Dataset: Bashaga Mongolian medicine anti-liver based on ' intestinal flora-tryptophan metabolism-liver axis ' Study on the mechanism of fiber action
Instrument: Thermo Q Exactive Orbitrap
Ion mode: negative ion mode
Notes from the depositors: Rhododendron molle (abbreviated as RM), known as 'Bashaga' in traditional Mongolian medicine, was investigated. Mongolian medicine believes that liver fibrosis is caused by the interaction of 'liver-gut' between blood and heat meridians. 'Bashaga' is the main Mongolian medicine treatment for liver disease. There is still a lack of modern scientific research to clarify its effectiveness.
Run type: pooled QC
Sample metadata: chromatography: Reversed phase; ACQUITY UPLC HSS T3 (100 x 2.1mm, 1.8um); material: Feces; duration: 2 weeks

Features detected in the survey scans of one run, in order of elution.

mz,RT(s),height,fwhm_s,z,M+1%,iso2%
328.2210,337,2.9e4,20,-,-,-
551.3586,337,2.5e4,20,-,-,-
660.7081,337,2.1e4,15,-,-,-
585.3063,337,2.1e4,24,-,-,-
349.2384,339,9.6e4,15,-,-,-
513.3430,339,6.3e4,20,-,-,-
529.2835,339,5.3e4,13,-,-,-
466.3253,339,5.3e4,15,-,-,-
447.1345,339,5.1e4,9,-,-,-
117.0544,339,3.3e4,69,-,-,-
535.3277,339,3.3e4,37,-,-,-
485.3272,341,3.5e5,15,1,28,-
387.2541,341,1.9e5,9,-,-,-
361.2053,341,1.1e5,15,-,-,-
381.2261,341,5.9e4,7,-,-,-
567.2984,341,4.3e4,22,-,-,-
395.2434,341,2.9e4,13,-,-,-
507.2963,341,2.7e4,20,-,-,-
340.8353,341,2.5e4,28,-,-,-
580.3279,343,5.2e5,9,1,41,-
482.2871,343,4.3e5,9,-,-,-
308.8640,343,3.2e5,84,-,-,-
371.1534,343,2.3e5,9,-,-,-
369.1732,343,1.2e5,15,-,-,-
415.1790,343,1.0e5,13,-,-,-
363.2543,343,9.2e4,9,-,-,-
643.3229,343,7.0e4,9,-,-,-
419.2922,343,6.6e4,9,-,-,-
325.1656,343,4.9e4,15,-,-,-
207.1383,343,4.7e4,17,-,-,-
188.9411,343,2.6e4,24,-,-,-
437.2910,346,4.6e5,15,1,30,-
239.9033,346,3.3e5,74,-,-,-
748.3885,346,2.7e5,9,-,-,-
495.2783,346,1.8e5,13,1,31,-
383.2419,346,1.3e5,13,-,-,-
537.2150,346,1.2e5,13,-,-,-
293.2123,346,1.1e5,11,-,-,-
196.9058,346,5.0e4,19,-,-,-
404.1423,346,4.7e4,9,-,-,-
377.1997,346,4.5e4,11,-,-,-
197.9096,346,3.9e4,30,-,-,-
458.1609,346,3.4e4,11,-,-,-
319.1915,346,3.1e4,13,-,-,-
449.3274,348,3.1e5,28,-,-,-
149.9120,348,2.5e5,82,-,-,-
115.9194,348,2.2e5,13,-,-,-
539.3046,348,1.5e5,13,1,40,-
461.3276,348,1.2e5,24,-,-,-
583.1971,348,1.1e5,17,1,25,-
470.0124,348,1.0e5,11,-,-,-
568.2501,348,1.0e5,13,-,-,-
320.8862,348,9.4e4,85,-,-,-
211.1334,348,8.8e4,17,-,-,-
409.0955,348,7.8e4,7,-,-,-
351.1846,348,7.3e4,26,-,-,-
423.1875,348,7.3e4,11,-,-,-
479.3379,348,5.8e4,69,-,-,-
120.8976,348,5.7e4,32,-,-,-
259.1914,348,5.0e4,13,-,-,-
569.3133,348,4.3e4,15,-,-,-
281.1759,348,3.4e4,22,-,-,-
285.9519,348,3.2e4,17,-,-,-
467.3017,348,3.1e4,15,-,-,-
403.2488,348,3.1e4,11,-,-,-
487.1738,350,2.8e5,11,1,26,-
339.1997,350,1.7e5,54,1,28,-
459.2731,350,1.5e5,15,1,28,-
541.3150,350,1.5e5,11,-,-,-
505.3537,350,1.4e5,9,1,31,-
671.3485,350,1.2e5,6,-,-,-
551.2602,350,1.2e5,15,1,26,-
621.4004,350,1.1e5,6,-,-,-
637.1396,350,8.9e4,11,-,-,-
496.3365,350,8.1e4,13,-,-,-
552.1269,350,7.2e4,9,-,-,-
357.2649,350,5.1e4,13,-,-,-
306.8684,350,4.9e4,24,-,-,-
396.7884,350,4.2e4,48,-,-,-
279.8484,350,4.0e4,19,-,-,-
553.3389,350,3.8e4,11,-,-,-
478.3253,350,3.7e4,11,-,-,-
241.7579,350,3.6e4,9,-,-,-
491.2103,352,2.8e5,13,1,28,-
598.1917,352,2.0e5,9,-,-,-
573.2510,352,1.5e5,9,-,-,-
417.2285,352,1.4e5,11,-,-,-
600.1877,352,1.3e5,9,-,-,-
109.0394,352,8.5e4,15,-,-,-
693.4218,352,7.0e4,7,-,-,-
531.2998,352,6.8e4,9,-,-,-
554.1241,352,6.5e4,11,-,-,-
534.1914,352,6.0e4,13,-,-,-
163.0616,352,4.6e4,17,-,-,-
743.3333,352,3.9e4,9,-,-,-
559.1974,352,3.0e4,11,-,-,-
137.0345,352,2.8e4,15,-,-,-
524.1718,354,3.9e5,11,-,-,-
487.3431,354,3.1e5,11,1,29,-
492.2342,354,2.3e5,9,-,-,-
427.1794,354,1.6e5,9,-,-,-
509.2242,354,1.6e5,9,-,-,-
468.2734,354,1.5e5,11,-,-,-
287.2227,354,1.3e5,9,-,-,-
292.8689,354,4.1e4,22,-,-,-
160.0242,354,3.6e4,28,-,-,-
539.2684,354,3.1e4,11,-,-,-
629.3303,356,1.3e5,19,1,30,-
408.7886,356,9.0e4,61,-,-,-
501.3225,356,6.6e4,11,-,-,-
543.3360,356,6.2e4,13,-,-,-
480.2237,356,4.5e4,9,-,-,-
479.3739,356,4.3e4,26,-,-,-
667.4756,356,4.3e4,11,-,-,-
699.4134,356,4.2e4,13,-,-,-
407.2802,356,3.9e4,9,-,-,-
425.2908,356,3.7e4,13,-,-,-
341.2333,356,3.2e4,9,-,-,-
252.9161,356,3.1e4,43,-,-,-
211.9207,356,2.9e4,76,-,-,-
637.4315,356,2.8e4,37,-,-,-
363.8760,356,2.6e4,22,-,-,-
485.3274,359,3.2e5,11,1,34,-
389.2005,359,7.6e4,6,-,-,-
471.3448,359,4.1e4,9,-,-,-
163.0027,359,3.8e4,67,-,-,-
333.2071,359,3.6e4,28,-,-,-
570.3044,359,3.4e4,13,-,-,-
462.3307,359,3.3e4,19,-,-,-
171.0657,359,2.6e4,19,-,-,-
507.3326,361,1.4e5,13,1,30,-
535.2002,361,9.4e4,11,-,-,-
343.2853,361,8.1e4,13,-,-,-
521.3481,361,6.9e4,22,-,-,-
586.3143,361,4.5e4,15,-,-,-
335.8620,361,4.2e4,76,-,-,-
299.8242,361,3.3e4,22,-,-,-
264.8741,361,3.0e4,43,-,-,-
500.3116,361,2.5e4,15,-,-,-
494.3197,361,2.2e4,22,-,-,-
453.2317,363,3.7e5,9,1,36,-
436.2469,363,2.5e5,11,-,-,-
643.3231,363,8.7e4,9,-,-,-
626.3332,363,6.3e4,11,-,-,-
462.2684,363,4.7e4,26,-,-,-
368.2807,363,4.2e4,15,-,-,-
465.2315,363,2.6e4,11,-,-,-
395.2107,363,2.6e4,9,-,-,-
163.9125,363,2.5e4,35,-,-,-
596.3227,365,4.9e5,13,1,38,-
407.3278,365,2.4e5,9,1,25,-
482.7889,365,1.5e5,82,-,-,-
265.2173,365,1.5e5,11,-,-,-
469.2960,365,1.4e5,9,-,-,-
474.2627,365,9.6e4,9,-,-,-
423.2751,365,5.8e4,32,-,-,-
511.2731,365,5.8e4,26,-,-,-
192.9320,365,3.1e4,58,-,-,-
126.8797,365,2.6e4,22,-,-,-
390.8705,365,2.4e4,41,-,-,-
484.7897,365,2.3e4,28,-,-,-
515.7737,365,2.2e4,24,-,-,-
116.0241,365,2.2e4,43,-,-,-
353.2334,365,2.1e4,22,-,-,-
523.2399,367,1.0e5,6,-,-,-
506.2497,367,8.9e4,9,-,-,-
411.1474,367,6.6e4,26,-,-,-
249.1133,367,6.4e4,11,-,-,-
379.2108,367,4.4e4,11,-,-,-
527.3036,367,3.2e4,17,-,-,-
223.2064,367,3.2e4,11,-,-,-
541.3744,367,2.7e4,17,-,-,-
151.0390,367,2.4e4,26,-,-,-
379.2490,367,2.3e4,11,-,-,-
305.1758,369,3.9e5,9,-,-,-
562.3148,369,1.3e5,11,1,37,-
363.2178,369,7.7e4,9,-,-,-
154.0625,369,6.5e4,9,-,-,-
524.3121,369,4.2e4,9,-,-,-
339.2539,369,3.0e4,17,-,-,-
315.8251,369,2.6e4,32,-,-,-
383.2439,369,2.5e4,11,-,-,-
287.7985,369,2.4e4,17,-,-,-
387.2541,371,2.2e5,11,1,28,-
433.2593,371,1.7e5,11,-,-,-
486.3309,371,1.1e5,9,-,-,-
475.3433,371,6.6e4,35,1,35,-
405.2313,371,5.7e4,11,-,-,-
533.1841,371,5.2e4,9,-,-,-
420.8409,371,3.6e4,26,-,-,-
531.3322,371,3.3e4,9,-,-,-
296.8512,371,3.3e4,61,-,-,-
226.9085,371,2.8e4,26,-,-,-
464.3458,371,2.4e4,17,-,-,-
388.3068,374,1.5e5,13,-,-,-
509.2885,374,1.3e5,24,1,25,-
445.2959,374,9.6e4,11,-,-,-
207.8361,374,9.1e4,35,-,-,-
205.8390,374,8.9e4,17,-,-,-
639.4472,374,8.5e4,50,-,-,-
219.8449,374,5.5e4,37,-,-,-
191.1070,374,5.2e4,37,-,-,-
343.2856,374,4.8e4,9,-,-,-
119.9457,374,4.1e4,35,-,-,-
939.4948,374,3.8e4,9,-,-,-
138.9057,374,3.4e4,26,-,-,-
571.7088,374,3.4e4,35,-,-,-
225.1492,374,3.1e4,43,-,-,-
215.8680,374,3.1e4,26,-,-,-
281.1324,374,3.0e4,30,-,-,-
180.8302,374,2.9e4,41,-,-,-
157.8619,374,2.8e4,9,-,-,-
223.1333,374,2.7e4,13,-,-,-
233.9302,374,2.5e4,50,-,-,-
621.4003,376,2.3e5,9,-,-,-
447.3115,376,1.8e5,11,1,25,-
459.3118,376,1.4e5,13,1,28,-
503.3377,376,1.1e5,11,-,-,-
377.2097,376,1.1e5,9,-,-,-
331.1916,376,9.5e4,11,-,-,-
295.1550,376,9.5e4,9,-,-,-
381.2260,376,6.3e4,15,-,-,-
123.0075,376,4.1e4,22,-,-,-
125.8978,376,3.1e4,11,-,-,-
179.9354,376,3.0e4,13,-,-,-
248.9215,376,3.0e4,35,-,-,-
178.9228,376,3.0e4,37,-,-,-
244.8965,376,2.9e4,20,-,-,-
513.3430,376,2.5e4,13,-,-,-
257.2120,376,2.2e4,28,-,-,-
455.3166,378,2.2e5,7,-,-,-
408.2519,378,1.2e5,9,-,-,-
215.1647,378,1.1e5,9,-,-,-
468.2366,378,1.1e5,11,-,-,-
413.1630,378,9.2e4,11,-,-,-
190.0138,378,7.8e4,181,-,-,-
618.1732,378,7.3e4,13,1,36,80
147.9409,378,6.8e4,163,-,-,-
221.8419,378,6.0e4,39,-,-,-
476.0770,378,4.8e4,13,-,-,-
191.9278,378,4.0e4,89,-,-,-
325.2017,378,3.7e4,28,-,-,-
474.0798,378,2.7e4,13,-,-,-
209.0659,378,2.7e4,15,-,-,-
232.9313,378,2.7e4,43,-,-,-
109.0394,378,2.6e4,13,-,-,-
455.2472,380,2.0e5,13,1,36,24
309.2071,380,1.7e5,9,-,-,-
345.2104,380,1.3e5,13,-,-,-
484.3028,380,1.2e5,9,-,-,-
249.1493,380,1.1e5,7,-,-,-
287.2228,380,1.0e5,9,-,-,-
467.2469,380,7.5e4,11,-,-,-
222.9130,380,6.6e4,15,-,-,-
479.3376,380,5.5e4,20,-,-,-
251.2014,380,5.3e4,13,-,-,-
127.0137,380,5.2e4,50,-,-,-
495.2786,380,5.0e4,13,-,-,-
341.2698,380,4.6e4,11,-,-,-
182.8958,380,3.8e4,52,-,-,-
190.9230,380,2.4e4,22,-,-,-
603.2624,382,3.4e5,9,1,36,-
525.3205,382,2.3e5,11,1,32,-
342.8439,382,1.2e5,56,-,-,-
584.1925,382,1.1e5,9,-,-,-
477.3583,382,1.0e5,35,1,36,-
489.1943,382,7.8e4,9,-,-,-
278.8532,382,6.4e4,58,-,-,-
322.8507,382,5.7e4,43,-,-,-
159.8857,382,5.1e4,15,-,-,-
307.1914,382,4.8e4,11,-,-,-
685.1202,382,4.5e4,15,-,-,-
263.8661,382,4.1e4,43,-,-,-
482.2923,382,3.5e4,15,-,-,-
134.0348,382,3.2e4,22,-,-,-
184.9015,382,3.1e4,33,-,-,-
538.3142,384,1.6e5,13,1,30,-
216.0126,384,1.3e5,296,-,-,-
469.2960,384,9.2e4,9,-,-,-
425.2908,384,6.3e4,26,-,-,-
389.2004,384,5.6e4,11,-,-,-
537.3244,384,5.3e4,20,-,-,-
356.0469,384,4.4e4,20,-,-,-
539.3000,384,3.9e4,17,-,-,-
550.1872,384,3.7e4,11,-,-,-
640.4501,384,3.6e4,22,-,-,-
337.8766,384,3.2e4,20,-,-,-
505.3538,387,4.4e5,9,1,27,-
759.4319,387,2.1e5,11,-,-,-
622.1863,387,1.6e5,11,-,-,-
620.1899,387,1.5e5,11,-,-,-
507.3323,387,1.4e5,11,1,23,-
391.2856,387,1.3e5,11,-,-,-
584.2126,387,1.2e5,11,-,-,-
387.2543,387,8.6e4,9,-,-,-
449.2910,387,6.3e4,13,-,-,-
325.1844,387,5.1e4,15,-,-,-
611.2300,387,5.0e4,15,-,-,-
251.8457,387,2.9e4,39,-,-,-
535.3272,387,2.9e4,20,-,-,-
635.4152,387,2.4e4,22,-,-,-
492.1090,387,2.1e4,32,-,-,-
445.2962,389,1.5e5,11,-,-,-
455.2804,389,1.1e5,9,-,-,-
125.8719,389,6.0e4,11,-,-,-
275.9060,389,3.1e4,20,-,-,-
217.8651,389,3.1e4,45,-,-,-
343.8197,389,2.8e4,24,-,-,-
472.8335,389,2.7e4,48,-,-,-
163.0026,389,2.5e4,20,-,-,-
174.9326,389,2.5e4,43,-,-,-
182.9185,389,2.3e4,26,-,-,-
333.8591,389,2.1e4,17,-,-,-
213.9160,391,5.1e5,82,-,-,-
641.4631,391,4.4e5,24,1,36,10
186.8968,391,4.2e5,135,-,-,-
170.8832,391,3.2e5,87,-,-,-
103.9189,391,3.1e5,76,-,-,-
621.4003,391,2.2e5,9,-,-,-
193.9100,391,1.8e5,74,-,-,-
212.8840,391,1.6e5,82,-,-,-
497.2944,391,1.6e5,15,1,41,-
188.8939,391,1.5e5,74,-,-,-
240.9017,391,1.3e5,84,-,-,-
120.8976,391,7.3e4,20,-,-,-
166.8908,391,6.6e4,28,-,-,-
685.3637,391,6.5e4,17,-,-,-
249.8487,391,6.2e4,11,-,-,-
528.1580,391,5.8e4,20,-,-,-
539.3582,391,5.4e4,15,-,-,-
591.2269,391,4.6e4,17,-,-,-
513.3092,391,4.1e4,15,-,-,-
363.8761,391,4.1e4,17,-,-,-
637.4307,391,4.1e4,17,-,-,-
127.8690,391,3.8e4,35,-,-,-
507.3148,391,2.6e4,17,-,-,-
473.2905,391,2.3e4,13,-,-,-
550.2391,391,2.1e4,17,-,-,-
509.2965,393,2.0e5,13,-,-,-
241.2164,393,1.8e5,9,-,-,-
899.5142,393,1.7e5,11,1,48,-
555.1767,393,1.4e5,11,-,-,-
684.1171,393,1.3e5,9,-,-,-
493.3538,393,1.3e5,13,-,-,-
606.1738,393,1.3e5,17,-,-,-
581.1693,393,1.2e5,11,-,-,-
496.2216,393,1.1e5,11,-,-,-
568.2196,393,9.5e4,13,-,-,-
536.1914,393,9.4e4,17,-,-,-
574.2373,393,6.3e4,9,-,-,-
579.1898,393,5.7e4,17,-,-,-
501.2578,393,5.3e4,9,-,-,-
623.1632,393,5.1e4,13,-,-,-
377.2001,393,4.5e4,13,-,-,-
109.5654,393,4.5e4,17,-,-,-
443.2803,393,3.8e4,15,-,-,-
583.1837,393,3.4e4,11,-,-,-
188.9120,393,2.8e4,43,-,-,-
578.1799,393,2.8e4,13,-,-,-
473.3635,395,1.7e5,9,-,-,-
537.2890,395,1.4e5,11,-,-,-
515.3585,395,1.1e5,7,-,-,-
450.0846,395,8.5e4,9,-,-,-
487.3063,395,6.1e4,13,-,-,-
501.3219,395,5.6e4,13,-,-,-
157.8619,395,3.5e4,17,-,-,-
586.1923,395,3.4e4,15,-,-,-
109.5673,395,2.8e4,17,-,-,-
323.2227,397,2.3e5,9,-,-,-
723.3799,397,1.6e5,11,1,39,-
345.2103,397,1.5e5,9,-,-,-
237.2220,397,1.3e5,9,-,-,-
448.0874,397,1.2e5,9,-,-,-
614.3304,397,1.1e5,11,-,-,-
489.3584,397,5.4e4,13,-,-,-
371.1895,397,4.4e4,9,-,-,-
451.3061,397,3.1e4,15,-,-,-
344.8648,397,2.7e4,17,-,-,-
264.9442,397,2.5e4,28,-,-,-
209.8332,397,2.4e4,15,-,-,-
433.2954,400,3.6e5,7,-,-,-
526.3147,400,3.0e5,7,-,-,-
231.9312,400,2.5e5,237,-,-,-
415.2700,400,2.2e5,9,1,21,-
144.9422,400,1.9e5,224,-,-,-
579.2260,400,1.8e5,7,-,-,-
515.3044,400,1.8e5,13,1,28,-
333.2071,400,1.4e5,9,-,-,-
495.3328,400,1.2e5,9,1,29,-
147.9379,400,8.0e4,100,-,-,-
280.8686,400,6.3e4,7,-,-,-
258.9157,400,5.6e4,17,-,-,-
341.8365,400,5.1e4,7,-,-,-
341.2331,400,5.0e4,9,-,-,-
476.7758,400,4.7e4,9,-,-,-
160.0241,400,4.3e4,9,-,-,-
525.2875,400,4.2e4,15,-,-,-
100.9521,400,4.2e4,9,-,-,-
588.3304,402,2.8e5,9,-,-,-
485.3273,402,1.9e5,11,-,-,-
